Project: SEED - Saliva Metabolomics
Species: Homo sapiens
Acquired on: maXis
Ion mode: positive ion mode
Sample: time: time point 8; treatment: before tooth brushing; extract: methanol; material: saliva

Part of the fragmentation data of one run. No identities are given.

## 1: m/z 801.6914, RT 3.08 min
strong (>30%): 226.124 155.085 656.368 354.186 127.089 656.034 70.067 451.276 252.140 195.117 183.153 126.058 283.147
medium (5-30%): 244.134 115.089 337.159 751.408 198.128 167.122 548.331 349.195 656.703 101.074 514.266 786.437 354.221 129.106 786.098 157.102 158.086 98.063 786.767 750.909 169.101 266.120 243.150

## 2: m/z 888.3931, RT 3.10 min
strong (>30%): 365.154 202.087 478.240
medium (5-30%): 888.392 366.157 136.079 411.160 641.307 277.161 248.093 479.243 249.166 524.246 279.104 337.158 450.245 320.132 756.335 433.219 461.214 642.309 687.313 613.311 203.090 392.191 133.064
weak (<5%): 555.257 624.283 412.164 596.284 757.338 460.230 525.248 367.159 347.143 185.060

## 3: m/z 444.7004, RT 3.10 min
strong (>30%): 136.079 202.087
medium (5-30%): 185.060 133.063 157.065 365.153 174.091 137.082 320.132 249.166 115.053 231.066 203.089 167.050 213.056 87.058 119.051 233.099
weak (<5%): 88.042 91.056 171.044 251.109 250.124 366.157 248.093 86.099 116.037 348.128 321.132 337.160 147.047

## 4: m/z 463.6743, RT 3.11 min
strong (>30%): 261.113 361.653 270.119 419.167 347.149 318.136 419.667 107.051 362.156 136.079 329.129 311.126 319.130 338.134
medium (5-30%): 404.161 257.109 310.124 283.116 252.107 353.148 455.163 279.123 325.130 323.124 326.134 398.147 395.156 305.131 320.131 420.168 182.055 327.141 173.094 410.168 271.123 367.133

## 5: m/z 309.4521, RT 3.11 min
strong (>30%): 107.052
medium (5-30%): 136.079 110.075 108.057 270.118 288.071 86.099 305.126 263.039 210.024 283.116 229.034 262.094 153.002 200.041 228.033 306.090 249.066 292.060 171.011 274.107 289.059 119.052 296.094 139.022
weak (<5%): 111.071 214.126 218.074 95.054 173.029 273.068 253.099 271.098

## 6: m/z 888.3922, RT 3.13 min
strong (>30%): 365.154 202.087 478.238
medium (5-30%): 888.389 136.079 411.159 226.123 366.155 641.307 155.084 248.094 277.160 479.238 524.245 244.135 279.104 127.090 433.213 337.158 320.132 461.214 249.166 283.146 450.243 133.064 126.057 70.067 392.189 642.309 354.184 886.417 756.335 213.128 203.088 266.121
weak (<5%): 613.315

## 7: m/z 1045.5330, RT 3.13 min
strong (>30%): 213.128 495.266 226.123 354.184 945.499 451.238 270.150
medium (5-30%): 297.161 155.085 283.145 946.500 496.268 747.392 243.151 127.089 340.204 337.158 380.237 733.376 198.128 676.362 748.399 214.131 452.243 244.133 115.089 70.066 323.179 650.337 355.187 227.127 478.239 1029.528 380.202 967.477 423.244

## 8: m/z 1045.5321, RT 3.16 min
strong (>30%): 213.127 495.266 226.123 945.496 354.184 451.239 270.149
medium (5-30%): 297.162 283.147 155.084 946.498 747.394 496.270 243.150 380.236 115.089 244.136 198.127 733.378 452.242 423.243 127.088 337.160 355.188 266.154 340.202 323.179 676.354 214.129 748.392 70.066 227.126 967.476 947.508 169.100 494.246

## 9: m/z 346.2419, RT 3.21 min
strong (>30%): 187.149 86.099
medium (5-30%): 110.074 142.126 101.074 143.122 188.152 176.123 136.082 231.128 120.084
weak (<5%): 74.061 126.131 129.105 225.102 112.089 197.111 169.137 212.122 83.062 93.047 126.092 84.084 245.194 157.112 199.188 191.095 221.143 202.116 84.048 271.180 239.117 198.113

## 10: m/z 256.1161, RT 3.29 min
strong (>30%): 238.105 167.054 139.034 131.076 166.046
medium (5-30%): 240.103 141.032 169.051 132.083 167.031 239.109 130.069 168.044 184.057 103.057 220.095
weak (<5%): 140.037 169.027 185.124 150.027 182.042 186.054 147.071 152.028 241.105

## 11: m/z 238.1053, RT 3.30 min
strong (>30%): 139.034 131.076 167.054 166.046 238.105 132.083
medium (5-30%): 130.069 141.031 103.057 169.051 168.045 167.031 150.027 184.057 140.037 115.057
weak (<5%): 185.124 220.094 152.029 182.041 151.027 169.028 138.999 147.072 125.019 133.087 104.062 184.117

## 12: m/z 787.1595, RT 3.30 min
strong (>30%): 226.125 283.148 380.237 155.085 70.068 195.118 127.090
medium (5-30%): 380.204 129.105 283.184 115.090 126.058 198.129 574.345 266.121 354.187 323.180 477.289 662.377 226.089 86.099 339.176 252.140 101.074 167.122 98.063 583.316 311.181 340.171 381.238 679.369 759.430 621.826 326.192 84.047 311.143

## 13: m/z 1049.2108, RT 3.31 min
strong (>30%): 283.147 226.125 155.086 864.072 380.239 863.873 582.268 354.187 807.446 807.245 126.058 127.090 863.674 574.345 984.792
medium (5-30%): 697.297 380.206 195.119 864.275 477.291 167.123 720.228 719.898 724.386 70.067 807.642 720.060 768.422 115.090 985.039 252.140 129.106 283.184 984.541 720.395 894.141

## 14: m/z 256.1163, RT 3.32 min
strong (>30%): 131.076 139.034 238.105 167.054 166.046
medium (5-30%): 132.083 141.032 169.051 240.102 130.068 103.057 167.031 168.045 184.057 239.109 140.038 220.095 150.027
weak (<5%): 185.125 182.041 115.057 152.028 169.028 186.055 147.072 151.027 138.999 223.082 133.087

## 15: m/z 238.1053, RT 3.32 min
strong (>30%): 131.076 139.034 167.054 166.046 238.105 132.083 130.068
medium (5-30%): 103.057 141.032 169.051 168.045 167.031 150.027 184.057 140.037 115.057 220.095
weak (<5%): 185.125 152.028 151.026 170.101 133.087 169.031 138.998 125.018 104.063 117.060 147.071 182.042 223.081

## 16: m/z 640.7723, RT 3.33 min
strong (>30%): 136.079 248.094 133.064
medium (5-30%): 231.067 213.057 279.104 249.165 230.082 251.109 278.121 171.046 221.098 336.127 86.099 233.098 422.177 127.052 277.164 559.190 411.163 259.114 145.066 391.210 202.088 137.082 250.125 119.052 393.148 129.106 226.125
weak (<5%): 185.060 290.117 84.047 87.058 188.072 365.153

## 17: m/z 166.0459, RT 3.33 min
strong (>30%): 130.068 131.076
medium (5-30%): 115.057 84.961 166.043 117.061 132.081 138.011 103.059
weak (<5%): 149.017 153.019

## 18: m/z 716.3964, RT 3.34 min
strong (>30%): 496.250 298.183 500.318 627.348 514.261 280.172 383.165 365.153 185.096 167.085 411.269 478.241 716.397 628.349 497.255 609.336
medium (5-30%): 383.274 401.176 501.322 468.255 486.267 515.264 157.100 296.131 299.186 384.167 86.099 199.185 270.187 450.244 366.156 217.086 599.352 479.242 203.142 252.177

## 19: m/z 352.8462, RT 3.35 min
strong (>30%): 110.074
medium (5-30%): 120.083 225.103 238.106 152.085 70.067 179.096 310.162 197.109 112.089 143.100 277.148 235.085 208.078 202.110 93.046 216.128 195.091 140.086 145.053
weak (<5%): 241.133 111.077 315.161 123.120 115.091 212.117 207.102 157.112 346.172 159.069 294.173 167.095 217.117 226.124 234.147 349.171

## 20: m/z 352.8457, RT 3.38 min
strong (>30%): 110.074 120.083
medium (5-30%): 225.103 197.107 112.090 70.067 238.105 310.164 152.087 179.097 202.113 93.048 167.093 157.113 111.076 207.093 138.068 123.120 140.084 251.126
weak (<5%): 277.150 180.085 301.157 103.058 195.091 294.176 83.061 324.164 278.148 224.117 241.130 216.126 159.071 153.085 113.075 314.149

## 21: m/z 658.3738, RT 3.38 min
strong (>30%): 279.139 386.733 338.206
medium (5-30%): 387.236 435.262 544.288 368.213 280.142 435.763 338.708 289.682 519.307 481.296 453.302 126.058 372.736 330.193 421.263 658.382 266.154 578.352 324.208 483.786 545.291 363.210 70.068 195.114 387.738 282.167 324.716
weak (<5%): 519.819 378.721 339.208 641.341 379.226 482.299

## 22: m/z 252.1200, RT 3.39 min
strong (>30%): 167.053 139.033 131.076 238.102 166.044 125.017 132.084
medium (5-30%): 103.057 168.060 167.029 220.090 130.069 115.057 151.032 179.062 150.030 116.065 185.125 210.106 170.098
weak (<5%): 184.056 143.093

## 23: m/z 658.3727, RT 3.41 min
strong (>30%): 279.138 386.733 338.206 387.237
medium (5-30%): 338.708 435.262 280.142 289.680 368.208 330.195 481.297 519.305 372.739 324.209 453.298 126.056 330.692 641.340 544.285 70.067 115.089 136.081 422.251 435.761 226.119 127.091 482.308 658.371 387.737 282.157 427.245 266.153 261.169 195.114 309.194 350.199

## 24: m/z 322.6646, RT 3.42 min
strong (>30%): 246.039 248.037
medium (5-30%): 110.073 247.044 150.026 167.051 136.077 231.130
weak (<5%): 199.042 225.105 197.107 249.039 169.051 201.041 228.987 179.097 252.139 131.005 202.109 176.122 266.049 168.061 182.040 215.115 127.090 176.088 83.064 177.083 120.082 231.012 250.032 129.105 152.026 200.050 262.145 116.059

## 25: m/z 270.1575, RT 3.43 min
strong (>30%): 196.083 149.086
medium (5-30%): 132.060 181.059 131.051 197.086 164.033 103.056
weak (<5%): 134.063 91.057 148.077 150.091 179.056 198.083 110.074

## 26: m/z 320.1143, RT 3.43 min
strong (>30%): 246.040 248.037
medium (5-30%): 110.073 167.052 150.027 247.041 199.043 201.040
weak (<5%): 249.038 169.049 115.056 168.061 84.083 136.079 152.024 176.123

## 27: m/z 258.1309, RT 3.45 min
strong (>30%): 168.061
medium (5-30%): 170.058 151.034 116.064 115.057 169.064
weak (<5%): 153.033 133.091 132.083

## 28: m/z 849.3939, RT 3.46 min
strong (>30%): 292.135 420.196 136.079
medium (5-30%): 583.262 849.392 264.140 181.101 558.267 421.198 293.138 275.108 403.170 540.256 684.313 375.173 267.139 393.186 101.073 257.129 376.160 309.162 584.266 247.113 555.267 666.299 685.314 523.230 832.380
weak (<5%): 831.383 559.270 265.129 541.256 274.125 240.104 394.187 166.090

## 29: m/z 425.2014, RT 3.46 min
strong (>30%): 136.078 120.083
medium (5-30%): 181.101 292.136 166.090 275.108 119.051 137.082 121.087 264.138 107.051 247.113
weak (<5%): 147.048 239.120 202.093 257.126 293.140 403.170 103.057 420.196 240.102 91.055 84.047 375.170 110.074 167.092 246.130 74.063 129.070 181.064 258.083 274.126 248.116 276.113 128.086 421.197

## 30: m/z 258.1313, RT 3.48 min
strong (>30%): 168.061
medium (5-30%): 170.058 116.064 151.034 115.057 169.065 153.034 133.091
weak (<5%): 132.083 117.063

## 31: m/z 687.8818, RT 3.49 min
strong (>30%): 687.882
medium (5-30%): 480.293 229.160 631.335 383.237 70.067 268.147 631.840
weak (<5%): 618.327 252.138 481.295 155.085 434.241 115.090 425.730 497.273 496.762 286.182 561.295 573.801 240.146 230.163 545.297 434.740 127.090 367.202 358.191 136.077 619.332 209.098 358.692 482.295 482.773 633.349 129.105 281.153

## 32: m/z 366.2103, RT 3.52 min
strong (>30%): 173.132 86.099 120.085
medium (5-30%): 128.110 110.073 166.089 174.135 87.057 91.056
weak (<5%): 136.082 84.080 201.130 183.155 212.124

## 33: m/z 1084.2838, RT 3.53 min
strong (>30%): 244.135 933.508 933.004 582.265 740.399 380.238 622.675 934.006 740.065 697.293
medium (5-30%): 622.340 354.186 740.735 796.362 623.359 453.220 226.124 749.072 283.147 244.099 339.173 749.406 86.098 623.009 741.068 359.126 311.179 748.741 997.041 245.138 653.373 934.510 147.079 680.268 583.268 381.242

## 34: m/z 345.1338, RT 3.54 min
strong (>30%): 178.036
medium (5-30%): 150.040 179.039 110.074
weak (<5%): 109.014 120.083 180.033 151.043 220.103 231.129

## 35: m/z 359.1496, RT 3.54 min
strong (>30%): 178.036
medium (5-30%): 150.041 179.039 110.074
weak (<5%): 180.033 359.150 314.091

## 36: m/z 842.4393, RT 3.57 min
strong (>30%): 244.134
medium (5-30%): 147.080 226.123 355.168 389.191 245.138 827.447 233.131 664.376 632.315 129.105
weak (<5%): 828.449 278.155 115.087 155.086 374.216 70.066 211.147 454.239 390.192 227.109 198.126 354.184 240.100 127.088 729.377 84.045 101.075 261.130 615.305 614.302 126.056 110.073 380.235 799.443 508.304

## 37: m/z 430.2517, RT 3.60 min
strong (>30%): 216.128 159.068
medium (5-30%): 110.074 123.119 217.131 115.042 430.249 242.144 160.071 225.102
weak (<5%): 129.106 102.093 120.083 99.046 231.128 176.124 84.082 271.178 124.122 176.094

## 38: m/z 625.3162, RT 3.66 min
strong (>30%): 622.040
medium (5-30%): 623.044 540.016
weak (<5%): 558.026 477.998 393.977 476.005 622.371 413.991

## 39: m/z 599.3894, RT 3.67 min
strong (>30%): 286.182 187.148 215.144 183.153 211.149
medium (5-30%): 189.127 287.185 70.067 188.151 385.253 184.156 216.145
weak (<5%): 197.132 212.152 314.214 86.098 72.083 288.191 386.252

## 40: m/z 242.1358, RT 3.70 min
strong (>30%): 168.061
medium (5-30%): 170.058 116.065 151.034 115.057 131.076 169.064 153.034 133.091 132.083 166.045
weak (<5%): 139.034 130.068 117.064 167.029
